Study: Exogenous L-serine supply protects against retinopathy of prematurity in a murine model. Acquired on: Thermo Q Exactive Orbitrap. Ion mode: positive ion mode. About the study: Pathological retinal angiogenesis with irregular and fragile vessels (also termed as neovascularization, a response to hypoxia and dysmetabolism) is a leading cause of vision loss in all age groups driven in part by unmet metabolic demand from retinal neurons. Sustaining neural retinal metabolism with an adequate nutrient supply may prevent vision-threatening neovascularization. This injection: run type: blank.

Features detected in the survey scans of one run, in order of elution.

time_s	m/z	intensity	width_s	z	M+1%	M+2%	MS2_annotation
466	307.0430	4.0e5	17	1	9	6
466	269.0872	1.0e5	14	1	13	-
477	229.0496	4.7e5	176	-	-	-
481	124.0869	2.2e5	16	-	-	-
482	132.1017	2.8e5	19	1	6	-
490	115.0867	6.0e4	15	-	-	-
499	74.0970	1.6e6	10	-	-	-
499	98.0716	4.1e5	5	-	-	-
499	73.0766	3.5e5	5	-	-	-
499	124.0868	2.6e5	22	-	-	-
499	101.0712	2.3e5	5	-	-	-
499	75.0558	1.3e5	5	-	-	-
499	112.0871	1.2e5	5	-	-	-
499	84.0561	1.1e5	5	-	-	-
499	140.0816	9.5e4	5	-	-	-
499	87.0557	7.1e4	5	-	-	-
499	113.0711	5.9e4	5	-	-	-
499	128.0817	5.8e4	5	-	-	-
503	188.0701	5.3e5	16	1	10	-
503	205.0966	3.1e5	16	-	-	-
506	162.0757	1.7e5	14	1	5	-
511	213.1128	1.2e5	14	1	11	-
511	123.0916	8.6e4	40	-	-	-
512	174.0382	1.6e5	15	-	-	-
512	86.0969	1.6e5	19	-	-	-
514	132.1017	2.3e5	18	1	5	-
515	152.0563	5.9e5	14	1	4	-
515	124.0868	2.0e5	11	-	-	-
516	139.9876	1.2e5	12	-	-	-
516	207.0169	9.2e4	14	1	11	40
516	193.0013	7.5e4	12	1	8	37
518	133.0316	1.1e5	15	-	-	-
520	150.0580	3.1e5	15	1	6	-
523	104.0708	4.9e5	375	-	-	-
523	124.0868	2.1e5	6	-	-	-
523	156.0717	9.4e4	14	-	-	-
526	112.0507	2.9e5	376	1	4	-
527	139.0499	1.1e6	11	1	6	-
527	121.0397	6.7e4	11	-	-	-
527	338.3407	6.4e4	425	1	25	-
527	199.0082	6.0e4	389	-	-	-
544	124.0868	2.0e5	26	-	-	-
548	152.0563	1.3e6	14	1	4	-
548	306.0799	8.9e5	14	1	9	1
548	322.0539	7.1e5	14	1	9	6
548	284.0980	6.5e5	14	1	10	-
550	103.9554	1.3e5	40	-	-	-
555	124.0869	2.0e5	17	-	-	-
572	204.1225	2.8e5	14	1	8	-
572	124.0869	1.9e5	7	-	-	-
573	118.0863	4.7e5	12	1	4	-
583	124.0868	1.8e5	10	-	-	-
587	282.1188	7.4e5	11	1	10	-
587	149.0230	5.4e5	8	1	7	-
587	138.0548	6.1e4	12	-	-	-
588	150.0771	1.2e5	11	1	5	-
590	72.0813	3.3e5	184	1	4	-
592	91.0547	7.0e4	14	-	-	-
594	182.0807	5.9e5	12	1	8	-
594	136.0755	2.2e5	12	1	7	-
594	165.0542	1.4e5	12	1	9	-
594	123.0440	8.4e4	12	1	8	-
595	192.1078	8.6e4	12	-	-	-
612	124.0869	1.8e5	33	-	-	-
612	268.1032	6.3e4	11	-	-	-
612	348.0694	5.9e4	7	-	-	-
621	203.0519	5.8e4	15	-	-	-
630	385.1279	7.4e4	16	1	17	-
634	124.0869	2.3e5	307	-	-	-
634	291.0708	1.1e5	6	-	-	-
634	98.0717	7.0e4	6	-	-	-
634	139.1227	6.7e4	140	-	-	-
641	73.0766	2.1e5	6	-	-	-
641	98.0716	1.0e5	6	-	-	-
641	101.0712	7.3e4	6	-	-	-
647	116.0706	1.2e6	12	1	5	-
647	70.0657	1.7e5	12	1	4	-
647	128.9534	9.6e4	133	-	-	-
648	122.0841	1.3e5	11	-	-	-
649	103.9554	8.9e4	7	-	-	-
655	205.0676	6.0e4	15	-	-	-
662	103.9554	1.1e5	23	-	-	-
666	144.9273	6.0e4	125	-	-	-
673	192.0238	9.5e4	9	-	-	-
674	148.0600	2.4e6	11	1	5	1	C5H10NO4+
674	130.0497	7.5e5	11	1	4	-
674	84.0449	6.1e5	10	1	3	-
676	98.9845	1.4e5	10	-	-	-
676	173.0205	5.8e4	9	-	-	-
679	88.0398	1.1e5	11	-	-	-
680	126.0218	8.8e5	14	1	1	3
680	134.0446	5.2e5	11	-	-	-
680	148.0035	1.5e5	14	-	-	-
680	169.9854	1.5e5	15	-	-	-
681	103.9554	1.1e5	21	-	-	-
683	185.1643	1.7e5	21	1	11	-
690	247.1393	6.1e4	11	1	10	-
691	212.0424	2.9e5	12	1	4	-
691	102.0552	1.9e5	14	1	3	-
691	132.0766	7.6e4	18	-	-	-
